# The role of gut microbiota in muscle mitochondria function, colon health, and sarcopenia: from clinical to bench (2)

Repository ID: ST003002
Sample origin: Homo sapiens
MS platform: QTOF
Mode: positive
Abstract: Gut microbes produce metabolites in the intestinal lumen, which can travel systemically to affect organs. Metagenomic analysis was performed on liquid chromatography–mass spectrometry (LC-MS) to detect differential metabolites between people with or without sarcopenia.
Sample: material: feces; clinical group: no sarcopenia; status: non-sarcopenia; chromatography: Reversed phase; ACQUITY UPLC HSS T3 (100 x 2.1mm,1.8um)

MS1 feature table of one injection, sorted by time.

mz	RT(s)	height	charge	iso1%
247.169	314	3.9e2	-	-
251.125	314	3.3e2	-	-
307.189	316	6.2e2	-	-
251.163	316	5.8e2	-	-
267.158	316	5.3e2	-	-
295.152	316	4.7e2	-	-
212.166	316	3.7e2	-	-
307.152	316	3.1e2	-	-
85.065	316	4.1e2	-	-
409.182	317	4.1e2	-	-
127.075	318	4.4e2	-	-
329.149	318	3.9e2	-	-
159.992	318	2.6e2	-	-
365.193	318	6.2e2	-	-
325.199	318	5.5e2	-	-
211.169	318	5.1e2	-	-
491.372	318	4.9e2	-	-
397.182	318	4.3e2	-	-
395.240	319	5.7e2	-	-
281.174	319	5.2e2	-	-
130.159	319	3.3e2	-	-
200.165	319	8.1e2	-	-
222.147	319	4.4e2	-	-
291.195	319	2.9e2	-	-
82.998	320	3.3e2	-	-
332.206	320	2.4e2	-	-
247.169	321	3.2e2	-	-
337.161	321	4.1e2	-	-
318.227	321	2.8e2	-	-
829.389	322	3.7e2	-	-
99.980	322	3.2e2	-	-
351.215	322	3.5e2	-	-
699.297	324	9.9e2	1	34
279.157	324	4.8e2	-	-
211.133	324	3.9e2	-	-
193.122	324	3.3e2	-	-
216.195	325	7.0e2	-	-
367.209	325	8.1e2	-	-
555.291	326	7.5e2	-	-
300.216	326	3.7e2	-	-
91.055	327	4.0e2	-	-
251.126	327	3.1e2	-	-
379.149	327	3.8e2	-	-
318.228	327	3.7e2	-	-
267.195	327	9.3e2	-	-
337.238	327	8.3e2	-	-
187.064	327	3.0e2	-	-
700.301	328	3.0e2	-	-
249.185	328	6.8e2	-	-
187.148	328	4.8e2	-	-
255.159	328	4.3e2	-	-
82.998	328	3.7e2	-	-
105.070	328	3.0e2	-	-
107.967	328	2.7e2	-	-
391.187	329	5.6e2	-	-
335.220	329	4.4e2	-	-
271.205	329	3.7e2	-	-
205.158	329	3.9e2	-	-
269.174	330	6.8e2	-	-
240.102	330	5.2e2	-	-
360.238	330	5.0e2	-	-
177.127	330	3.8e2	-	-
334.295	330	3.3e2	-	-
383.203	330	2.9e2	-	-
123.081	330	2.5e2	-	-
303.231	330	5.7e2	-	-
428.269	330	3.8e2	-	-
225.184	330	3.1e2	-	-
379.245	331	7.2e2	-	-
321.243	331	6.0e2	-	-
315.134	331	4.0e2	-	-
347.160	331	3.9e2	-	-
378.245	331	3.5e2	-	-
411.198	331	5.7e2	-	-
221.154	332	3.1e2	-	-
395.198	332	6.1e2	-	-
95.049	332	2.6e2	-	-
107.086	333	5.3e2	-	-
193.122	333	3.3e2	-	-
77.039	334	4.0e2	-	-
159.117	334	1.1e3	-	-
501.320	334	1.0e3	-	-
133.102	334	9.4e2	-	-
289.217	334	8.6e2	-	-
119.085	334	8.6e2	-	-
105.070	334	7.5e2	-	-
91.055	334	6.7e2	-	-
147.117	334	6.4e2	-	-
99.044	334	6.0e2	-	-
109.101	334	5.7e2	-	-
135.117	334	4.6e2	-	-
247.169	334	4.4e2	-	-
79.055	334	4.3e2	-	-
145.102	334	4.0e2	-	-
273.221	334	3.8e2	-	-
130.159	334	3.5e2	-	-
93.070	335	8.1e2	-	-
121.101	335	7.3e2	-	-
81.070	335	7.0e2	-	-
219.138	335	5.1e2	-	-
